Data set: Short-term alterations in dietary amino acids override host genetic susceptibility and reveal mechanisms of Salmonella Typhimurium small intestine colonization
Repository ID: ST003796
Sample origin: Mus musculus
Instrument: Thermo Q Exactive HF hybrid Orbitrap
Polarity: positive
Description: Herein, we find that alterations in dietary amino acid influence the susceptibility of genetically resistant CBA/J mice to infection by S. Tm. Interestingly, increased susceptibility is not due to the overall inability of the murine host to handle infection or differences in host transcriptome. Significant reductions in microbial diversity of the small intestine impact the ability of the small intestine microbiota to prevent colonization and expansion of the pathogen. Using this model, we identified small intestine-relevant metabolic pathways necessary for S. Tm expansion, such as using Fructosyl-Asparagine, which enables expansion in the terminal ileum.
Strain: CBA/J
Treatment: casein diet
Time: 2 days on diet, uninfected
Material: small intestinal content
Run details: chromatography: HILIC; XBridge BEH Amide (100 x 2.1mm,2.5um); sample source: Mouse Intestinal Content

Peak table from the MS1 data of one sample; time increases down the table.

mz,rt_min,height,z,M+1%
126.0219,3.75,2.1e6,-,-
128.0620,3.75,1.1e6,-,-
169.1012,3.75,1.0e6,-,-
159.1169,3.75,9.3e5,-,-
1033.0928,3.75,8.0e5,-,-
533.5497,3.75,6.2e5,-,-
181.1012,3.75,5.5e5,-,-
133.5798,3.75,1.5e6,-,-
143.0856,3.75,1.3e6,-,-
464.2632,3.75,1.0e6,-,-
142.0778,3.75,9.7e5,-,-
116.5108,3.76,7.0e5,-,-
533.3842,3.76,7.6e5,-,-
213.1638,3.77,6.2e5,-,-
533.3630,3.77,1.5e6,-,-
533.2808,3.77,1.2e6,-,-
533.2532,3.77,6.4e5,-,-
533.5561,3.77,6.0e5,-,-
533.2946,3.78,2.5e6,-,-
263.1423,3.78,1.3e6,-,-
211.1481,3.79,7.6e5,-,-
165.0700,3.79,5.9e5,-,-
338.2557,3.79,5.6e5,-,-
1049.1182,3.79,2.8e6,-,-
559.3406,3.79,1.2e6,-,-
516.3217,3.79,6.9e5,-,-
519.2978,3.80,1.5e6,-,-
119.0855,3.80,8.2e5,-,-
179.0855,3.80,6.1e5,-,-
197.1325,3.80,6.1e5,-,-
199.1482,3.80,1.1e6,1,24
133.3310,3.81,2.6e6,-,-
155.0855,3.81,1.0e6,-,-
105.0699,3.81,9.9e5,-,-
530.2064,3.81,9.2e5,-,-
536.4583,3.81,1.6e6,-,-
536.4722,3.81,7.7e5,-,-
1036.5954,3.81,5.0e5,-,-
533.2879,3.81,1.4e6,-,-
516.2764,3.81,7.3e5,-,-
171.1168,3.82,8.8e5,-,-
133.1012,3.82,6.2e5,-,-
129.0725,3.82,6.8e5,-,-
227.1430,3.83,1.5e6,-,-
533.2728,3.87,7.9e5,-,-
556.3707,3.88,5.7e5,-,-
516.2808,3.89,5.8e5,-,-
831.5143,3.89,5.6e5,-,-
826.5107,3.89,5.0e5,-,-
106.1136,3.91,1.2e6,-,-
207.2067,3.91,8.8e5,-,-
105.1040,3.91,3.3e6,-,-
105.1130,3.91,1.7e6,-,-
104.3765,3.91,1.6e6,-,-
531.3097,3.92,3.9e6,1,35
825.5073,3.92,9.7e5,-,-
497.3044,3.92,5.8e5,-,-
317.2263,3.93,7.5e5,-,-
427.2915,3.93,6.5e5,-,-
433.2475,3.93,5.4e5,-,-
103.8385,3.93,1.6e6,-,-
512.3445,3.93,8.8e5,-,-
105.1040,3.94,3.1e6,1,8
103.8373,3.94,8.9e5,-,-
104.3777,3.94,7.3e5,-,-
316.2229,3.95,3.9e6,-,-
126.0661,3.95,6.4e5,-,-
265.1546,3.95,1.9e6,-,-
336.1374,3.95,9.0e5,1,38
516.2761,3.95,5.4e5,-,-
218.1387,3.97,9.5e5,-,-
514.2831,3.97,8.5e5,1,38
74.0964,3.98,1.6e6,-,-
782.4575,3.98,6.0e5,2,83
516.3216,3.98,5.7e5,-,-
516.3173,3.99,4.8e5,-,-
561.3566,3.99,1.4e6,1,29
160.1332,4.01,3.5e6,-,-
149.1366,4.01,9.5e5,-,-
374.2761,4.02,1.3e6,1,18
516.2803,4.02,4.9e5,-,-
570.3970,4.02,6.0e5,1,23
76.0758,4.03,1.3e6,-,-
575.3555,4.04,1.7e6,1,20
502.3234,4.04,4.6e5,-,-
746.4617,4.05,7.8e5,-,-
76.0758,4.07,2.6e6,-,-
289.2233,4.07,1.1e6,-,-
74.0964,4.09,2.0e6,-,-
105.1104,4.11,2.0e6,-,-
118.0862,4.12,5.3e5,-,-
386.2760,4.13,5.6e5,-,-
74.0964,4.13,2.6e6,-,-
519.3098,4.14,2.0e6,-,-
496.2727,4.14,1.4e6,1,29
513.2995,4.14,1.3e6,-,-
459.3288,4.15,6.8e5,1,21
520.3134,4.15,5.7e5,1,17
112.0504,4.16,3.0e6,-,-
478.2621,4.16,8.8e5,1,28
